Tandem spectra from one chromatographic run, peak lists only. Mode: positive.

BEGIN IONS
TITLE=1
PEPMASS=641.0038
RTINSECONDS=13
104.107 8
236.991 16
296.065 100
297.069 14
298.063 11
END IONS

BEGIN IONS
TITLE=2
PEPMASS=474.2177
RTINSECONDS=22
86.097 36
97.028 4
127.039 5
132.102 100
133.104 12
145.049 4
163.061 7
END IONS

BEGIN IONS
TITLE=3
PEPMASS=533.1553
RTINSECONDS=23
182.033 13
191.039 37
200.045 28
209.049 4
261.026 7
263.060 23
272.065 47
279.037 11
281.069 23
321.048 16
323.082 5
344.086 13
353.090 45
362.096 100
363.062 4
363.098 7
381.072 4
END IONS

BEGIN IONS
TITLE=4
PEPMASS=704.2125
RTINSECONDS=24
163.060 11
325.113 4
353.090 4
362.096 24
365.105 100
366.109 7
END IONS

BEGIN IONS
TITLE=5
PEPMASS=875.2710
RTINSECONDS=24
362.097 100
363.099 7
533.154 13
533.656 6
END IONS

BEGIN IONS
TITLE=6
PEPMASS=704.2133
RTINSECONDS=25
145.050 5
163.060 13
325.113 5
353.091 5
362.097 25
365.105 100
366.109 7
END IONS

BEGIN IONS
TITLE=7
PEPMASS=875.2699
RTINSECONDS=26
353.090 6
362.097 100
363.100 8
533.154 12
533.653 4
END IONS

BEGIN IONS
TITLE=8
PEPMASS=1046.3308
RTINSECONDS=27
163.060 5
325.115 7
362.097 100
363.098 10
365.105 16
533.155 44
533.656 19
534.158 7
END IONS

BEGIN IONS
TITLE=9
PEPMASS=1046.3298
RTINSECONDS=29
163.060 4
325.112 4
362.096 100
363.097 8
365.106 14
533.154 38
533.656 18
534.153 5
END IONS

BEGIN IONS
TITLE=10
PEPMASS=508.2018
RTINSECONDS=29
103.057 4
120.081 100
121.085 7
149.058 7
166.086 63
167.090 7
365.104 12
END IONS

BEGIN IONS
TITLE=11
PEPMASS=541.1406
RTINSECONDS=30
91.044 6
127.042 14
163.063 7
198.972 8
200.042 7
216.978 12
228.974 12
234.984 13
258.993 9
271.045 12
277.000 100
277.997 9
278.996 7
279.038 11
280.049 14
281.052 7
295.015 29
300.999 6
307.009 15
319.012 9
325.025 7
337.021 25
339.027 6
349.022 8
379.028 30
395.051 8
397.042 44
439.065 6
END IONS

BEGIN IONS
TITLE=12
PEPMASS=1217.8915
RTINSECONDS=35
325.110 8
343.128 5
360.153 5
362.098 100
363.095 8
365.109 19
366.107 6
366.136 8
533.155 57
533.655 34
534.156 16
535.145 8
704.212 9
704.709 4
705.214 7
876.288 9
END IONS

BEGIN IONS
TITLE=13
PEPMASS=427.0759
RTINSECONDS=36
98.971 8
98.989 6
140.068 5
140.994 6
158.995 16
167.025 6
171.001 22
179.019 5
185.008 13
189.007 9
190.015 5
195.015 8
201.006 24
203.024 12
207.012 5
207.957 6
213.010 22
219.013 14
237.026 22
261.027 69
262.031 7
272.062 6
277.076 5
279.040 100
280.045 12
280.073 7
321.051 12
325.036 5
END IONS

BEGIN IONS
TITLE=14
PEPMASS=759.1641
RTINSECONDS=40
146.060 6
158.999 6
163.060 8
165.072 6
252.125 7
261.027 24
266.027 6
278.017 7
279.041 22
321.047 97
321.100 6
322.056 18
362.096 11
365.101 8
393.078 8
395.094 5
417.049 26
418.061 10
429.096 8
435.059 29
436.063 11
437.063 22
438.058 10
483.100 100
484.101 24
543.124 8
603.146 37
604.147 14
END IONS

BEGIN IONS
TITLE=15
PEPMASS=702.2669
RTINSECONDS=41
145.049 11
163.060 32
272.066 5
281.069 5
325.111 8
343.121 5
353.091 15
362.097 100
363.099 8
365.104 12
END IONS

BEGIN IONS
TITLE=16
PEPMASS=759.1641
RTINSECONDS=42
161.016 4
163.059 5
261.026 12
279.038 36
319.140 4
321.050 68
322.057 7
345.101 4
362.096 9
370.044 5
393.078 7
417.047 39
419.041 6
420.050 4
435.056 38
436.067 6
437.055 16
441.091 10
442.101 4
447.059 5
483.103 100
484.101 22
485.104 5
505.479 4
603.143 55
604.134 6
605.159 4
END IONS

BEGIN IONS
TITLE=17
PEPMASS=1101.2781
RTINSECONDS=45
279.040 10
321.051 11
325.112 10
360.170 6
362.099 21
365.112 17
397.051 6
417.048 26
419.036 15
423.067 8
431.083 9
435.059 45
435.180 8
437.049 20
440.859 6
483.108 21
483.211 6
484.105 10
533.156 6
603.142 100
604.153 30
604.309 6
663.176 8
664.163 6
723.195 27
759.166 81
760.157 14
761.165 21
END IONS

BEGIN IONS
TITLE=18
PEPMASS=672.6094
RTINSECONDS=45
130.028 4
158.996 5
163.089 6
173.034 4
191.039 27
200.047 6
245.061 5
251.060 8
263.070 11
272.065 35
273.011 6
273.067 10
279.032 9
281.061 8
321.059 10
322.030 4
326.075 5
345.099 4
353.092 31
362.093 100
416.971 4
452.912 5
469.014 4
622.022 11
END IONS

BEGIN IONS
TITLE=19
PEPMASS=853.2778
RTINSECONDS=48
168.064 5
186.075 11
204.085 25
279.037 4
365.125 5
366.153 5
483.099 6
511.163 100
511.221 4
512.180 13
513.172 4
END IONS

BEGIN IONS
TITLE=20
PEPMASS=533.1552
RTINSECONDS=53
145.049 5
170.033 6
182.035 13
191.037 35
200.044 12
242.052 5
254.056 4
261.029 14
263.058 28
272.062 32
274.057 6
279.037 17
281.074 7
321.052 8
332.084 6
344.081 9
351.058 5
353.093 43
362.097 100
363.096 12
381.067 4
405.071 4
424.088 4
END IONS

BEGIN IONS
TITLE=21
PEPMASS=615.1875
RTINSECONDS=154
301.071 22
337.105 100
338.109 17
END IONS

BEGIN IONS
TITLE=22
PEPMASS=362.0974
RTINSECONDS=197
85.035 93
98.977 81
105.036 81
122.972 53
127.009 71
132.978 63
142.997 66
154.999 54
155.965 85
156.026 53
158.996 56
189.004 71
191.043 100
201.006 72
204.974 57
245.064 67
245.953 53
260.990 67
263.007 59
269.927 71
300.971 55
305.089 90
321.044 53
330.925 71
331.885 58
331.953 59
337.213 64
347.097 100
END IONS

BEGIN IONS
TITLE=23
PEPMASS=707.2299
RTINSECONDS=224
145.050 7
157.048 8
171.109 7
186.077 8
188.055 8
204.084 14
234.994 7
264.168 7
272.054 7
281.918 7
365.107 100
366.118 14
374.807 6
379.976 6
388.734 8
397.699 10
406.996 8
415.944 7
418.960 9
428.893 9
495.994 7
506.941 10
511.027 8
525.346 7
622.029 8
644.016 9
684.996 9
685.981 7
END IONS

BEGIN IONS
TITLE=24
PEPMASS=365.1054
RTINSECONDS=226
110.977 4
120.010 4
166.977 4
167.029 4
176.042 5
183.036 3
191.069 4
196.933 4
199.063 4
204.904 5
204.995 4
207.944 4
223.114 4
240.028 5
246.117 12
261.130 4
271.920 5
278.971 3
293.863 4
305.086 7
317.168 4
319.188 6
322.123 3
324.869 4
339.220 4
339.267 4
353.871 4
365.107 100
END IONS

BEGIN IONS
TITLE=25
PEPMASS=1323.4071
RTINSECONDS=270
126.064 8
169.137 22
197.128 39
278.184 12
298.180 10
299.174 10
325.184 29
396.229 12
397.225 10
424.258 16
495.293 12
509.303 24
608.392 22
622.391 17
648.754 9
658.362 8
785.452 9
862.483 13
863.482 10
866.964 9
948.559 11
1062.107 8
1119.147 10
1145.663 9
1221.718 8
1255.709 10
1284.073 9
1323.413 100
END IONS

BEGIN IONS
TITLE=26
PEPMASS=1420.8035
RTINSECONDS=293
102.075 8
112.110 9
183.145 15
211.143 21
211.179 17
211.212 9
226.120 7
239.176 100
336.227 37
354.173 8
415.254 9
421.316 10
449.312 21
453.243 11
461.235 7
552.315 10
572.362 8
573.326 7
640.368 7
762.440 10
836.961 8
862.490 10
863.480 7
907.029 10
1000.611 8
1049.613 8
1310.315 7
1361.724 7
END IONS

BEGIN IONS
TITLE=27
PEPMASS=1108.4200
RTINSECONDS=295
101.071 5
115.088 4
183.149 8
198.126 12
211.145 9
226.119 55
227.118 9
230.112 7
305.165 5
323.168 5
327.168 15
345.177 100
346.179 25
347.178 5
408.259 9
436.251 28
437.257 11
452.291 5
555.314 13
598.312 7
631.373 4
640.892 4
753.453 4
780.424 29
781.430 9
881.529 5
893.984 5
END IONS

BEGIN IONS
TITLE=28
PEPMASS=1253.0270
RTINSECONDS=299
115.087 11
183.146 41
211.142 20
226.120 54
227.123 11
323.171 48
327.162 16
341.184 14
342.185 19
436.254 45
438.236 100
439.235 27
452.292 10
453.240 12
470.227 13
511.282 20
598.294 23
624.371 27
625.388 13
663.435 14
687.372 24
687.872 10
697.376 16
834.492 12
946.538 10
983.554 10
1059.608 18
1060.638 13
END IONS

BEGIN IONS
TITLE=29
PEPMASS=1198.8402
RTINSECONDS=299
110.072 18
183.150 48
197.130 20
211.144 47
226.119 100
227.127 17
244.162 19
309.153 29
323.171 29
327.167 21
339.205 23
388.163 19
408.262 19
422.243 19
436.255 61
437.262 18
469.274 17
470.240 25
507.231 20
511.286 31
598.304 37
624.365 24
640.374 38
687.381 60
687.884 47
688.383 27
697.362 17
1059.613 36
END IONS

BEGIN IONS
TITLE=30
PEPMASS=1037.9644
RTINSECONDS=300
169.134 12
183.150 51
198.122 15
211.143 42
212.142 15
217.133 17
226.118 100
227.122 18
298.174 12
309.158 15
323.171 43
327.166 28
339.206 12
354.175 40
388.162 13
436.255 35
452.287 13
453.244 23
470.246 13
507.224 21
511.286 23
598.298 20
624.373 42
640.382 27
697.365 12
729.410 13
862.477 13
946.531 21
END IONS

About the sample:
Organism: Homo sapiens
Mass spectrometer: maXis
Study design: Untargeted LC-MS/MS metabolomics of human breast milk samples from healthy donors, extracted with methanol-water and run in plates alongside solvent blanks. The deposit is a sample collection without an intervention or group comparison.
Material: breast milk
Method: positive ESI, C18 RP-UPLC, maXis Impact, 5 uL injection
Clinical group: healthy
Extract: methanol-water (4:1)
MassIVE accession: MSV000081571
